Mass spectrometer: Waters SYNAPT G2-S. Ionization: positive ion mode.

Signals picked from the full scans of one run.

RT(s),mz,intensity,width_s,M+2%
861,881.778,3.5e2,7,-
861,445.126,3.2e2,21,-
861,363.317,3.1e2,6,-
861,698.600,3.0e2,5,-
861,537.497,2.9e2,4,-
861,217.111,2.7e2,3,-
861,685.216,2.6e2,7,-
861,373.192,2.3e2,5,-
862,293.113,3.3e2,11,-
862,677.450,3.0e2,5,-
862,195.125,4.1e2,9,-
862,670.569,3.9e2,9,-
862,89.060,2.7e2,5,-
862,139.916,2.7e2,5,-
862,490.222,2.5e2,3,-
863,341.252,6.1e2,5,-
863,636.490,3.5e2,8,-
863,281.104,2.9e2,8,-
863,469.357,2.7e2,10,-
863,523.481,2.6e2,9,-
863,369.357,2.6e2,4,-
863,381.187,5.0e2,2,-
863,717.514,4.5e2,10,-
863,945.217,3.5e2,7,-
863,576.115,2.7e2,7,-
863,495.252,2.6e2,7,-
863,636.499,4.9e2,13,-
863,649.455,4.6e2,3,-
863,733.571,2.8e2,3,-
863,218.158,2.8e2,4,-
863,425.334,2.8e2,2,-
863,603.537,2.8e2,5,-
863,414.332,2.6e2,5,-
863,692.508,5.1e2,8,-
863,670.554,3.5e2,8,-
863,703.563,3.5e2,5,-
863,229.145,3.2e2,2,-
863,539.411,2.6e2,7,-
863,905.744,2.5e2,5,-
864,705.482,4.9e2,11,-
864,733.516,3.1e2,4,-
864,597.242,2.8e2,6,-
864,98.072,2.6e2,8,-
864,689.493,2.6e2,5,-
864,197.131,2.4e2,5,-
864,949.755,4.2e2,7,-
864,592.139,4.0e2,7,-
864,775.605,3.8e2,3,-
864,577.215,3.8e2,15,-
864,451.177,3.6e2,6,-
864,701.416,2.6e2,5,-
864,720.526,2.6e2,4,-
864,665.458,2.5e2,4,-
864,311.300,2.4e2,5,-
864,677.487,5.5e2,18,-
864,214.256,5.4e2,16,-
864,258.903,5.2e2,5,-
864,720.540,5.2e2,10,-
864,457.301,3.6e2,6,-
864,459.280,3.4e2,14,-
864,357.246,3.3e2,14,-
864,707.489,3.2e2,4,-
864,718.524,2.8e2,8,-
865,200.866,4.9e2,14,-
865,785.293,4.5e2,16,-
865,614.456,4.0e2,3,-
865,748.567,3.8e2,9,-
865,332.335,3.2e2,5,-
865,217.110,3.0e2,5,-
865,484.264,3.0e2,6,-
867,235.174,3.5e2,5,-
867,371.169,3.0e2,19,-
867,818.373,2.6e2,5,-
867,721.514,3.2e2,4,-
867,747.576,3.0e2,8,-
867,471.294,2.8e2,6,-
867,147.068,2.7e2,9,-
867,327.084,2.4e2,12,-
868,948.764,4.7e2,4,-
868,693.543,4.7e2,8,-
868,635.994,4.1e2,5,-
868,184.891,3.8e2,9,-
868,158.966,3.4e2,12,-
868,122.926,5.3e2,9,-
868,577.456,4.8e2,12,-
868,171.151,4.6e2,11,-
868,230.144,4.4e2,9,-
868,871.196,3.9e2,12,-
868,841.310,3.7e2,13,-
868,570.430,3.6e2,9,-
868,229.144,3.6e2,16,-
868,394.880,3.4e2,12,-
868,215.128,3.3e2,13,-
868,274.877,3.1e2,2,-
868,135.004,2.9e2,6,-
868,763.581,2.8e2,6,-
868,191.133,2.8e2,5,-
868,113.072,2.3e2,3,-
868,285.098,4.6e2,11,-
868,658.483,3.9e2,8,-
